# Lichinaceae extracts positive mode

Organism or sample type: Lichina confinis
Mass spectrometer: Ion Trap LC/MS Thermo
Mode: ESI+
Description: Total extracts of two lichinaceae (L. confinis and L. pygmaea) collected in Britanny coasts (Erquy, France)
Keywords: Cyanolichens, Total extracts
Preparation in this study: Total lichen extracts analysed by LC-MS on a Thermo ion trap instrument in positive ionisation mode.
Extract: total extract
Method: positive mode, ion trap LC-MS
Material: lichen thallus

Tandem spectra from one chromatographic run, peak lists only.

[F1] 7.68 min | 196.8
mz,intensity
178.9,100
172.9,42
184.1,42
154.9,21
188.5,21
151.0,21
171.9,18
177.8,17
196.7,16
160.9,15
174.8,13
150.1,13
155.9,12
194.2,10

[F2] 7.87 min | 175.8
mz,intensity
147.9,100
165.6,89
157.8,75
163.1,74
157.0,62
171.9,59
172.8,51
175.9,34
134.4,34
146.9,33
168.1,26
153.0,21
164.4,19
149.7,16

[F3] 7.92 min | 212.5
mz,intensity
212.1,100
195.0,91
196.1,76
199.9,69
170.9,66
208.7,57
171.9,56
188.6,47
157.0,47
190.4,47
167.1,47
203.7,43
209.3,39
177.0,37

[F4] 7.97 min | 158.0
mz,intensity
101.9,100
124.7,65
106.9,64
139.4,21
130.0,17
96.8,16
116.0,13
147.5,8
99.9,7
129.0,6
158.1,6
140.8,5
125.5,5
119.7,4

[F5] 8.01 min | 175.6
mz,intensity
157.9,100
163.2,49
165.2,41
147.9,40
171.9,31
164.0,16
165.9,15
170.4,15
156.9,15
133.2,14
151.6,13
152.7,13
175.9,11
172.9,9

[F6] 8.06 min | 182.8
mz,intensity
159.6,100
142.0,81
165.0,40
182.7,23
158.8,11
141.3,9
158.1,7
123.0,6
179.7,5
170.4,5
166.3,4
154.8,3
171.3,3
178.8,3

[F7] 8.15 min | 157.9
mz,intensity
106.9,100
124.8,91
101.9,67
129.9,36
147.5,15
142.2,13
158.1,13
128.2,11
46.1,10
96.9,9
129.1,9
153.6,9
148.7,8
116.1,8

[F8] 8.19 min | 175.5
mz,intensity
172.3,100
147.9,86
157.0,53
163.3,39
165.7,36
162.6,33
175.8,27
151.7,22
154.0,21
171.6,18
134.1,17
146.8,16
139.0,14
133.3,13

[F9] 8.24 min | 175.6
mz,intensity
162.9,100
172.0,69
151.6,61
157.8,57
146.9,54
156.9,53
165.7,53
148.0,50
164.1,44
175.4,43
162.1,27
133.0,25
160.9,24
133.9,23

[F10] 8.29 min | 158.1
mz,intensity
124.7,100
106.9,91
102.0,75
129.9,60
147.6,24
115.9,22
120.7,16
158.1,12
113.9,12
138.3,8
135.0,7
119.6,7
57.2,6
141.0,5

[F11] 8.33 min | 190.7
mz,intensity
167.6,100
149.8,86
190.8,26
148.8,21
144.8,21
162.8,13
186.4,11
178.6,11
166.9,9
134.1,8
185.3,7
166.3,5
172.8,5
177.5,5

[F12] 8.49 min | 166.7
mz,intensity
125.8,100
143.5,87
166.7,21
161.4,8
142.5,6
148.8,6
160.5,4
163.5,3
149.7,2

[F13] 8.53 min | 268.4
mz,intensity
244.7,100
258.6,88
250.0,75
266.0,72
249.1,57
239.7,49
210.9,47
238.2,39
115.3,38
225.7,37
255.2,35
224.1,27
227.0,25
263.7,25

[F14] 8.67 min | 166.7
mz,intensity
125.7,100
143.5,79
166.7,28
161.5,11
148.9,7
142.4,4
124.9,3

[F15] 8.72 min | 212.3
mz,intensity
194.0,100
195.0,53
193.1,39
212.7,34
196.1,26
119.1,25
94.4,24
204.3,24
210.5,24
146.9,20
172.0,20
189.8,18
168.8,18
171.0,18

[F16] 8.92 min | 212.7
mz,intensity
195.0,100
166.7,54
212.4,53
184.1,34
189.2,30
194.1,29
206.5,22
188.3,20
196.0,17
170.4,17
171.9,16
207.4,15
180.5,14
177.9,13

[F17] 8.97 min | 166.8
mz,intensity
125.8,100
143.6,85
166.7,37
161.5,9
125.0,7
142.5,5
148.9,5
141.1,3
130.9,2

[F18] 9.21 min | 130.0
mz,intensity
74.1,100
56.9,46
73.4,17
41.1,11
112.9,8
96.3,5
127.9,3
119.8,3

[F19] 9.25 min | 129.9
mz,intensity
74.0,100
57.0,29
89.0,12
127.6,7

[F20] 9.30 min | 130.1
mz,intensity
74.0,100
57.1,25
75.0,22
99.8,16
118.1,8
41.0,8
112.0,6
113.1,4

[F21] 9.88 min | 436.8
mz,intensity
428.1,100
199.0,40
221.1,32
242.9,29
384.1,23
176.9,20
406.2,17
264.8,16
154.9,10
414.8,8
273.5,8
282.9,5
396.5,5
428.7,5

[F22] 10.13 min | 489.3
mz,intensity
480.7,100
472.1,53
221.0,16
489.4,10
436.8,8
242.8,7
481.3,7
198.9,7
273.5,7
353.0,5
466.6,5
264.8,5
385.4,4
472.7,4

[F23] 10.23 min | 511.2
mz,intensity
502.7,100
494.2,55
221.0,19
251.4,10
472.2,9
352.8,8
177.0,7
242.9,6
229.3,6
318.6,5
264.9,5
295.3,4
485.9,4
273.5,4

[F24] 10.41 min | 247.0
mz,intensity
218.6,100
236.6,40
235.9,32
241.7,32
234.6,7
232.5,6
247.0,6
216.9,5
192.3,4
219.7,4
200.8,3
173.1,3
242.7,2

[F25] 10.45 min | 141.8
mz,intensity
130.1,100
141.9,64
139.0,39
100.8,18
138.4,6
137.5,6
100.2,5
113.9,3
97.9,3
123.0,3
59.0,3

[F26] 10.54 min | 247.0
mz,intensity
218.8,100
236.6,47
235.8,21
218.2,16
241.8,15
219.7,6
192.7,6
217.5,6
191.7,6
232.4,5
235.0,5
240.9,5
234.0,5
247.0,4

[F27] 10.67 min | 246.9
mz,intensity
218.7,100
236.6,36
241.7,25
235.8,11
234.0,7
201.0,6
234.9,5
247.1,4
174.7,4
215.7,3
107.0,2

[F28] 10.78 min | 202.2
mz,intensity
178.7,100
173.5,28
184.8,28
160.9,12
179.8,11
192.4,8
199.6,7
170.9,6
174.7,6
165.5,4
172.1,4
126.9,3
89.2,3
176.9,3

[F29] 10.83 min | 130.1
mz,intensity
73.9,100
111.2,31
57.0,16
114.8,6
40.9,5
107.0,5
118.9,5
58.0,3
120.0,3

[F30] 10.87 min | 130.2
mz,intensity
74.1,100
57.0,21
121.8,16
126.9,13
71.6,6
73.3,6
122.8,4
41.0,4
118.5,3
88.8,2
